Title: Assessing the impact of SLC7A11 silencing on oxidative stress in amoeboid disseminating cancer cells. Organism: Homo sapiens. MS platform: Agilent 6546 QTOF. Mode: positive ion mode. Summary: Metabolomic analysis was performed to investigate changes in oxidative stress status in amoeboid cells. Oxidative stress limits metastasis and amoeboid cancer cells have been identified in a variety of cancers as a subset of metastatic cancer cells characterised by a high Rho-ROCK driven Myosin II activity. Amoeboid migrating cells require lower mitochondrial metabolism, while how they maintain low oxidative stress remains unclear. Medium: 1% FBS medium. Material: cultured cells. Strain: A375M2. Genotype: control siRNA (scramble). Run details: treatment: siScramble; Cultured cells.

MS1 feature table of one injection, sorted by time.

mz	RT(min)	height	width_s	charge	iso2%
223.093	10.36	7.3e3	6	-	-
673.337	10.36	7.1e3	4	-	-
1131.771	10.36	5.6e3	11	-	-
267.119	10.36	5.3e3	4	-	-
224.905	10.36	4.7e3	19	-	-
282.904	10.36	4.7e3	33	-	-
196.916	10.38	1.3e4	52	-	-
453.341	10.38	1.2e4	5	1	-
282.891	10.38	8.9e3	53	-	-
304.885	10.38	8.1e3	36	-	-
226.055	10.38	7.5e3	5	-	-
632.786	10.38	6.9e3	52	-	-
1028.976	10.38	6.6e3	7	-	-
491.296	10.38	6.3e3	4	-	-
1028.702	10.38	6.3e3	4	-	-
326.867	10.38	5.8e3	45	-	-
371.990	10.38	5.8e3	6	-	-
654.770	10.38	5.5e3	27	-	-
943.141	10.38	5.3e3	4	-	-
642.736	10.38	5.2e3	44	-	-
910.161	10.38	5.1e3	8	-	-
214.926	10.39	1.7e4	30	-	-
1141.569	10.39	6.9e3	14	-	-
942.973	10.39	6.3e3	7	-	-
236.909	10.39	5.7e3	33	-	-
854.013	10.39	5.6e3	10	-	-
845.512	10.39	5.3e3	5	-	-
1029.057	10.39	5.3e3	9	-	-
845.152	10.39	5.2e3	10	-	-
943.228	10.39	5.0e3	6	-	-
845.296	10.39	4.7e3	9	-	-
870.746	10.39	4.7e3	5	-	-
854.236	10.39	4.5e3	7	-	-
854.155	10.41	7.7e3	13	-	-
1065.791	10.41	6.1e3	11	-	-
797.212	10.41	5.8e3	8	-	-
1028.792	10.41	5.5e3	6	-	-
845.223	10.41	5.5e3	4	-	-
999.060	10.41	5.5e3	11	-	-
857.571	10.41	5.1e3	10	-	-
786.772	10.41	4.9e3	13	-	-
996.601	10.41	4.8e3	19	-	-
1131.673	10.41	4.7e3	10	-	-
1065.667	10.43	7.3e3	5	-	-
1141.638	10.43	7.2e3	7	-	-
854.084	10.43	7.1e3	15	-	-
1065.538	10.43	7.1e3	12	-	-
854.293	10.43	7.1e3	6	-	-
1065.595	10.43	6.5e3	5	-	-
1065.735	10.43	6.4e3	8	-	-
854.222	10.43	6.3e3	7	-	-
998.998	10.43	5.8e3	7	-	-
1074.004	10.44	7.1e3	11	-	-
854.302	10.44	6.9e3	8	-	-
295.114	10.44	6.7e3	5	-	-
1065.465	10.44	6.0e3	9	3	-
414.128	10.44	5.8e3	4	-	-
1141.921	10.44	5.8e3	7	-	-
1073.812	10.44	5.5e3	6	-	-
786.764	10.44	5.3e3	47	-	-
999.188	10.44	5.3e3	7	-	-
797.281	10.44	5.0e3	7	-	-
797.347	10.44	4.9e3	8	-	-
1141.857	10.44	4.8e3	7	-	-
808.745	10.44	4.7e3	36	-	-
1150.711	10.46	6.0e3	15	-	-
1150.568	10.46	6.0e3	8	-	-
919.781	10.46	5.6e3	10	-	-
1065.654	10.46	5.1e3	9	-	-
1141.713	10.46	4.7e3	11	-	-
999.134	10.46	4.5e3	6	-	-
1073.940	10.48	7.6e3	8	-	-
1006.754	10.48	7.2e3	9	-	-
1150.784	10.48	7.1e3	7	-	-
1065.525	10.48	7.0e3	7	-	-
1150.502	10.48	6.7e3	6	-	-
1073.984	10.48	5.9e3	6	-	-
696.433	10.48	5.6e3	5	-	-
1006.810	10.48	5.3e3	14	-	-
671.342	10.49	1.1e4	4	-	-
1006.689	10.49	7.7e3	12	-	-
1073.929	10.49	7.7e3	7	-	-
1073.861	10.49	6.8e3	8	3	-
1074.137	10.49	5.9e3	11	-	-
1085.595	10.49	5.9e3	9	-	-
1065.868	10.49	5.8e3	7	-	-
1150.428	10.49	5.8e3	9	-	-
978.655	10.49	5.5e3	5	-	-
1141.789	10.49	4.5e3	8	-	-
296.159	10.51	9.9e3	4	-	-
1074.068	10.51	6.9e3	10	-	-
1065.608	10.51	6.8e3	8	-	-
171.112	10.51	5.9e3	4	-	-
1006.935	10.51	5.7e3	16	-	-
648.752	10.51	5.6e3	58	-	-
1150.355	10.51	4.8e3	5	2	-
1007.063	10.51	4.8e3	7	-	-
1085.670	10.51	4.7e3	6	-	-
1007.122	10.51	4.6e3	12	-	-
835.300	10.53	7.7e3	15	-	-
835.222	10.53	7.5e3	17	-	-
978.717	10.53	7.4e3	5	-	-
978.636	10.53	6.8e3	12	-	-
906.239	10.53	6.4e3	9	3	-
775.290	10.53	5.3e3	13	-	-
779.340	10.53	5.1e3	13	-	-
362.239	10.53	5.1e3	23	-	-
834.916	10.54	1.6e4	9	-	-
775.352	10.54	1.3e4	12	-	-
835.149	10.54	9.7e3	10	-	-
904.405	10.54	7.9e3	11	3	-
835.082	10.54	7.8e3	7	-	-
904.753	10.54	6.9e3	7	-	-
723.864	10.54	6.2e3	5	-	-
1006.873	10.54	5.2e3	11	-	-
121.050	10.54	5.2e3	26	-	-
986.899	10.54	5.1e3	6	-	-
834.684	10.54	5.1e3	14	-	-
836.604	10.54	5.0e3	14	-	-
1087.382	10.54	4.8e3	9	-	-
834.994	10.56	1.3e4	10	-	-
775.637	10.56	1.1e4	10	-	-
723.797	10.56	8.4e3	14	-	-
834.840	10.56	8.1e3	15	-	-
904.569	10.56	7.5e3	14	-	-
990.623	10.56	7.2e3	18	-	-
836.684	10.56	6.9e3	10	-	-
906.492	10.56	6.2e3	10	-	-
834.764	10.56	5.7e3	11	-	-
836.761	10.56	5.5e3	4	-	-
988.630	10.56	4.9e3	6	-	-
904.825	10.56	4.7e3	7	-	-
775.425	10.58	1.4e4	9	-	-
835.068	10.58	1.3e4	9	-	-
904.489	10.58	1.2e4	9	-	-
775.280	10.58	1.0e4	7	2	-
904.502	10.58	9.1e3	14	-	-
775.567	10.58	8.6e3	13	-	-
906.410	10.58	8.1e3	10	-	-
986.532	10.58	8.0e3	11	-	-
986.802	10.58	6.3e3	10	-	-
908.154	10.58	5.9e3	8	-	-
988.718	10.58	5.8e3	9	-	-
988.805	10.58	5.6e3	8	-	-
906.324	10.58	5.3e3	10	-	-
904.240	10.58	5.2e3	8	3	-
909.986	10.58	5.0e3	9	-	-
988.617	10.58	4.8e3	12	-	-
1089.659	10.58	4.6e3	10	-	-
775.494	10.59	1.4e4	9	-	-
986.625	10.59	9.0e3	6	-	-
723.728	10.59	7.4e3	10	-	-
990.538	10.59	7.4e3	7	-	-
775.707	10.59	6.1e3	9	-	-
986.632	10.59	6.1e3	19	-	-
994.708	10.59	5.2e3	8	-	-
654.767	10.59	4.6e3	71	-	-
904.412	10.61	6.7e3	6	3	-
775.579	10.61	6.0e3	11	-	-
715.367	10.61	5.7e3	4	-	-
1089.781	10.61	5.4e3	9	-	-
990.713	10.63	5.7e3	9	-	-
834.849	10.63	5.6e3	11	-	-
175.033	10.63	5.5e3	5	-	-
802.725	10.63	4.5e3	43	-	-
904.660	10.64	9.2e3	12	-	-
439.227	10.64	6.3e3	4	-	-
914.913	10.64	5.9e3	8	-	-
269.112	10.66	8.3e3	6	-	-
337.140	10.68	7.1e3	4	-	-
200.899	10.68	4.5e3	15	-	-
775.502	10.68	4.5e3	12	-	-
406.215	10.69	2.3e4	4	2	-
789.440	10.69	1.2e4	5	1	-
158.968	10.69	7.1e3	49	-	-
701.483	10.69	6.1e3	6	-	-
416.083	10.71	8.4e3	13	-	-
586.029	10.71	8.3e3	13	-	-
197.988	10.71	6.2e3	10	-	-
764.782	10.71	5.5e3	73	-	-
134.099	10.71	4.6e3	26	-	-
295.113	10.71	4.5e3	10	-	-
158.026	10.73	6.7e3	13	-	-
759.393	10.73	5.3e3	4	-	-
931.887	10.74	5.1e3	7	-	-
291.093	10.76	2.5e4	6	-	-
197.008	10.76	4.8e3	5	-	-
613.292	10.78	1.3e4	4	-	-
327.118	10.78	1.3e4	14	-	-
251.101	10.78	1.3e4	6	-	-
166.046	10.78	1.1e4	13	-	-
301.111	10.78	1.1e4	5	-	-
127.086	10.78	9.1e3	5	-	-
113.070	10.78	7.2e3	5	-	-
410.067	10.78	7.1e3	14	-	-
144.064	10.78	7.1e3	5	-	-
833.466	10.78	7.0e3	4	-	-
471.056	10.78	6.8e3	4	-	-
204.038	10.78	5.8e3	11	-	-
382.102	10.79	2.3e4	6	-	-
